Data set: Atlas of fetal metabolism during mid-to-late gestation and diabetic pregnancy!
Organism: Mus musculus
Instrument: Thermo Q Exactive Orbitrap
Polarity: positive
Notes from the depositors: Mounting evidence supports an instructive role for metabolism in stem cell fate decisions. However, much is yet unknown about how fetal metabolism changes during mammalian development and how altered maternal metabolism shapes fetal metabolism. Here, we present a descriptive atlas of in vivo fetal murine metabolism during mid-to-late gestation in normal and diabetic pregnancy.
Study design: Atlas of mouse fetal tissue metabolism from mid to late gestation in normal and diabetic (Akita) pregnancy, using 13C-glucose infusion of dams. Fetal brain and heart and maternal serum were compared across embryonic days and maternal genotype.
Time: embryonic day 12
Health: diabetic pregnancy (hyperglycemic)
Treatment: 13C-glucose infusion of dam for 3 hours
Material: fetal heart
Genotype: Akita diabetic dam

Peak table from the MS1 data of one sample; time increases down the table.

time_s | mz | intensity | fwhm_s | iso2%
753 | 242.1570 | 1.1e4 | 560 | -
753 | 377.1605 | 9.2e3 | 23 | -
753 | 315.0377 | 8.5e3 | 37 | -
753 | 183.1375 | 8.3e3 | 143 | -
753 | 291.0780 | 8.2e3 | 20 | -
753 | 118.0721 | 8.1e3 | 256 | -
753 | 421.3204 | 6.9e3 | 47 | -
753 | 185.1533 | 6.9e3 | 147 | -
753 | 316.2834 | 6.5e3 | 167 | -
753 | 323.1688 | 5.6e3 | 85 | -
753 | 143.0700 | 5.0e3 | 65 | -
756 | 251.1593 | 1.2e5 | 24 | 14
756 | 212.0125 | 5.7e4 | 78 | -
756 | 257.1794 | 3.3e4 | 24 | -
756 | 174.1233 | 2.9e4 | 24 | -
756 | 249.0664 | 2.5e4 | 37 | -
756 | 254.1691 | 1.3e4 | 20 | -
756 | 291.0228 | 9.4e3 | 30 | -
756 | 180.1014 | 8.2e3 | 366 | -
756 | 153.1270 | 7.7e3 | 235 | -
756 | 136.0754 | 7.6e3 | 341 | -
756 | 159.1236 | 7.2e3 | 291 | -
756 | 284.2938 | 6.2e3 | 119 | -
756 | 218.1016 | 6.1e3 | 101 | -
756 | 187.1323 | 6.1e3 | 143 | -
756 | 150.0262 | 5.9e3 | 74 | -
756 | 123.1167 | 5.8e3 | 27 | -
759 | 212.1785 | 3.5e4 | 58 | -
759 | 316.1607 | 1.5e4 | 37 | -
759 | 94.0654 | 5.2e3 | 37 | -
762 | 128.0817 | 1.0e4 | 77 | -
762 | 596.2887 | 8.0e3 | 328 | -
762 | 220.1770 | 6.4e3 | 348 | -
766 | 338.3405 | 1.1e4 | 272 | -
766 | 238.0911 | 6.8e3 | 71 | -
769 | 212.1306 | 7.8e4 | 37 | -
769 | 162.9065 | 8.0e3 | 57 | -
769 | 164.1360 | 5.3e3 | 44 | -
773 | 224.1276 | 1.2e4 | 318 | -
773 | 200.1639 | 8.6e3 | 539 | -
773 | 182.1171 | 6.1e3 | 47 | -
773 | 249.1955 | 5.7e3 | 47 | -
776 | 123.0402 | 7.5e4 | 610 | 16
776 | 97.9915 | 3.2e4 | 614 | -
776 | 284.1958 | 8.1e3 | 68 | -
776 | 250.1793 | 7.3e3 | 383 | -
776 | 253.0955 | 6.2e3 | 17 | -
776 | 118.0504 | 5.7e3 | 365 | -
776 | 297.2163 | 5.2e3 | 51 | -
780 | 386.2054 | 1.4e5 | 23 | -
780 | 158.0920 | 8.7e4 | 27 | -
780 | 238.1140 | 3.1e4 | 27 | -
780 | 219.1078 | 2.5e4 | 27 | -
780 | 70.0651 | 2.4e4 | 27 | -
780 | 295.0766 | 1.7e4 | 30 | -
780 | 349.2292 | 1.5e4 | 13 | -
780 | 213.0741 | 1.5e4 | 23 | -
780 | 276.0733 | 1.4e4 | 30 | -
780 | 317.0586 | 1.2e4 | 23 | -
780 | 179.0900 | 1.1e4 | 30 | -
780 | 235.0559 | 1.1e4 | 17 | -
780 | 295.1180 | 9.2e3 | 13 | -
780 | 371.2112 | 8.6e3 | 13 | -
780 | 202.1436 | 8.1e3 | 451 | -
780 | 222.1117 | 7.5e3 | 37 | -
780 | 174.1485 | 7.3e3 | 331 | -
780 | 221.0734 | 7.2e3 | 85 | -
780 | 75.0557 | 7.0e3 | 13 | -
780 | 319.0292 | 6.9e3 | 13 | -
780 | 140.0208 | 6.3e3 | 301 | -
780 | 245.1489 | 6.3e3 | 168 | -
780 | 208.1541 | 6.2e3 | 229 | -
780 | 198.1485 | 6.0e3 | 284 | -
780 | 261.1588 | 5.6e3 | 24 | -
780 | 172.1095 | 5.5e3 | 30 | -
780 | 190.9570 | 5.2e3 | 40 | -
783 | 176.1160 | 2.1e5 | 27 | -
783 | 219.0821 | 1.1e5 | 27 | -
783 | 175.1265 | 8.2e4 | 27 | -
783 | 175.1123 | 8.2e4 | 23 | -
783 | 212.1255 | 6.6e4 | 20 | -
783 | 254.0916 | 2.3e4 | 27 | -
783 | 237.0804 | 2.0e4 | 27 | -
783 | 175.1314 | 1.8e4 | 33 | -
783 | 175.0969 | 1.4e4 | 20 | -
783 | 130.0973 | 1.3e4 | 27 | -
783 | 235.0973 | 1.2e4 | 23 | -
783 | 277.0721 | 1.1e4 | 23 | -
783 | 462.1447 | 1.0e4 | 720 | -
783 | 408.1872 | 9.5e3 | 23 | -
783 | 179.0100 | 9.0e3 | 304 | -
783 | 190.1434 | 6.6e3 | 44 | -
783 | 158.9215 | 6.2e3 | 243 | -
783 | 238.1542 | 5.6e3 | 34 | -
783 | 376.0162 | 5.6e3 | 27 | -
786 | 164.0664 | 1.3e5 | 441 | 16
786 | 175.1440 | 1.1e5 | 27 | -
786 | 175.1793 | 7.7e4 | 17 | -
786 | 212.1756 | 5.4e4 | 17 | -
786 | 175.0588 | 4.9e4 | 27 | -
